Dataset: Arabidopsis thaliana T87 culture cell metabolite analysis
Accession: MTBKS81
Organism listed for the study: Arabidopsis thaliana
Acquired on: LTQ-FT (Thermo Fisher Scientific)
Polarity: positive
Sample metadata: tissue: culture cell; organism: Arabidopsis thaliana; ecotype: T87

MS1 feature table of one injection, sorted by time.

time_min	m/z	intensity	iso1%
31.32	905.334	1.3e5	-
31.33	987.641	8.2e4	-
31.33	905.419	7.3e4	-
31.35	820.837	1.3e5	-
31.38	1034.859	6.3e4	-
31.45	905.297	1.0e5	-
31.45	804.817	8.0e4	-
31.47	905.501	1.1e5	-
31.48	1034.815	1.0e5	-
31.48	869.485	6.0e4	-
31.50	846.978	9.6e4	-
31.56	1034.766	7.2e4	-
31.60	987.826	1.2e5	-
31.63	869.203	9.0e4	-
31.65	1086.455	6.9e4	-
31.65	944.829	5.8e4	-
31.67	944.700	8.4e4	-
31.68	1034.720	8.7e4	-
31.68	869.163	6.4e4	-
31.74	905.547	8.7e4	-
31.74	945.006	8.4e4	-
31.74	987.641	6.7e4	-
31.75	987.552	7.0e4	-
31.77	987.593	7.3e4	-
31.78	987.777	8.1e4	-
31.78	987.456	7.0e4	-
31.81	944.787	1.1e5	-
31.83	987.687	1.4e5	-
31.84	905.463	1.1e5	-
31.84	905.505	8.7e4	-
31.86	905.339	9.6e4	-
31.86	1086.156	7.6e4	-
31.88	944.916	7.8e4	-
31.88	1034.480	6.5e4	-
31.89	1034.669	9.5e4	-
31.91	1066.750	7.7e4	-
31.92	1086.305	1.1e5	-
31.98	944.612	8.0e4	-
32.00	987.547	6.7e4	-
32.03	987.458	8.7e4	-
32.06	944.830	8.2e4	-
32.07	1034.572	9.2e4	-
32.09	905.419	6.4e4	-
32.10	987.640	1.2e5	-
32.13	905.296	8.6e4	-
32.16	905.337	6.0e4	-
32.18	294.264	9.9e4	-
32.18	905.503	8.4e4	-
32.18	944.743	8.0e4	-
32.22	1034.430	6.6e4	-
32.27	804.967	6.2e4	-
32.30	987.596	1.2e5	-
32.30	944.829	9.2e4	-
32.33	1086.201	9.6e4	-
32.34	1143.585	8.2e4	-
32.38	905.629	5.8e4	-
32.39	944.916	5.9e4	-
32.42	1086.252	6.9e4	-
32.44	944.740	8.9e4	-
32.44	987.548	7.9e4	-
32.44	1034.858	6.4e4	-
32.45	1034.622	8.9e4	-
32.48	1034.767	1.5e5	-
32.48	905.419	6.0e4	-
32.50	987.595	9.9e4	-
32.50	905.460	9.5e4	-
32.50	905.380	8.4e4	-
32.51	944.785	9.6e4	-
32.53	835.889	6.8e4	-
32.53	869.365	6.0e4	-
32.62	869.243	7.9e4	-
32.66	1086.404	9.3e4	-
32.66	905.503	6.2e4	-
32.68	987.685	9.1e4	-
32.68	987.731	6.9e4	-
32.68	1034.574	5.7e4	-
32.71	988.413	7.0e4	-
32.71	987.864	6.0e4	-
32.74	944.612	8.0e4	-
32.74	1086.099	5.7e4	-
32.75	988.456	8.4e4	-
32.75	987.638	6.6e4	-
32.77	804.929	6.9e4	-
32.81	905.627	1.0e5	-
32.81	987.773	9.2e4	-
32.85	1207.061	8.9e4	-
32.85	987.685	5.9e4	-
32.85	1034.765	5.8e4	-
32.97	294.264	8.5e4	-
33.00	967.114	5.8e4	-
33.03	1086.353	7.0e4	-
33.04	1034.575	6.8e4	-
33.10	987.822	6.3e4	-
33.12	944.830	6.8e4	-
33.13	1143.585	5.9e4	-
33.15	987.686	6.5e4	-
33.17	987.639	6.2e4	-
33.29	1086.452	6.9e4	-
33.29	905.337	6.6e4	-
33.35	944.654	6.2e4	-
33.35	987.591	5.9e4	-
33.39	1086.303	5.7e4	-
33.44	294.264	8.5e4	-
33.46	905.294	6.3e4	-
33.49	905.503	6.1e4	-
33.50	1034.619	5.8e4	-
33.59	987.504	6.0e4	-
33.70	987.683	6.9e4	-
33.76	294.264	7.8e4	-
34.13	1034.621	6.3e4	-
34.13	944.748	5.8e4	-
34.18	987.592	8.8e4	-
34.82	294.264	7.2e4	-
36.78	649.344	6.7e4	34
36.78	671.326	6.4e4	30
36.79	666.371	8.8e4	40
39.17	675.267	7.3e4	47
40.47	700.361	2.5e5	-
40.47	696.850	8.4e4	-
40.47	699.337	8.3e4	-
40.47	1378.737	6.5e4	28
40.48	349.679	5.8e4	25
40.51	696.408	1.2e5	-
40.53	1377.735	2.2e5	-
40.53	722.433	1.7e5	-
40.53	694.415	8.6e4	-
40.54	659.365	8.7e5	39
40.54	839.428	1.4e5	48
40.54	1034.532	1.1e5	74
40.54	821.418	7.8e4	52
40.54	1001.482	7.1e4	46
40.54	329.682	6.7e4	41
40.54	516.326	6.2e4	-
40.56	677.376	3.0e6	33
40.56	1353.747	1.7e6	70
40.56	1335.737	3.9e5	83
40.56	676.873	1.7e5	28
40.56	338.690	1.2e5	36
40.56	338.683	9.1e4	38
40.56	676.884	6.1e4	-
40.56	1375.645	5.9e4	-
40.57	338.688	2.6e5	35
40.57	338.685	1.1e5	32
40.57	723.437	5.9e4	-
40.59	694.402	1.5e6	38
40.59	1375.728	6.2e5	76
40.59	497.312	2.4e5	35
40.59	353.269	2.1e5	-
40.59	515.322	1.8e5	-
40.59	687.864	7.1e4	-
40.59	661.371	7.0e4	-
40.59	701.364	5.8e4	-
40.60	1370.774	8.8e5	76
40.60	694.382	1.8e5	40
40.60	1035.034	1.5e5	-
40.60	1373.222	1.1e5	98
40.60	685.386	9.1e4	76
40.62	347.201	1.4e5	37
40.63	699.357	6.1e5	-
40.66	696.349	9.6e4	-
40.68	294.264	7.3e4	-
41.22	670.402	8.8e4	31
41.22	653.376	8.0e4	35
41.30	338.687	1.5e5	34
41.30	696.349	8.9e4	73
41.31	338.684	6.8e4	29
41.33	699.357	7.5e5	34
41.33	515.322	2.7e5	32
41.33	699.337	9.7e4	38
41.33	349.679	6.5e4	38
41.34	677.376	1.7e6	36
41.34	694.402	1.5e6	34
41.34	1375.729	5.0e5	78
41.34	694.382	1.9e5	36
41.34	659.365	1.6e5	35
41.34	353.269	1.5e5	24
41.34	347.201	1.3e5	31
41.34	722.433	1.0e5	43
41.34	1034.533	8.4e4	92
41.34	685.386	7.5e4	82
41.34	338.690	7.1e4	-
41.34	839.428	6.6e4	45
41.36	1353.747	1.3e6	75
41.36	1370.774	6.6e5	81
41.36	338.688	1.3e5	37
41.36	676.872	1.3e5	31
41.36	1373.223	6.5e4	91
41.37	1164.663	9.8e4	-
41.39	1180.687	1.3e5	-
41.39	469.280	6.4e4	-
41.39	487.291	6.0e4	26
41.40	701.364	5.8e4	32
41.42	1163.660	1.4e5	-
41.42	504.318	1.1e5	32
41.42	696.408	1.0e5	-
41.43	1185.643	1.4e5	67
41.43	1181.691	8.5e4	-
41.43	349.679	5.9e4	33
42.05	504.318	1.5e5	31
42.07	509.273	1.1e5	36
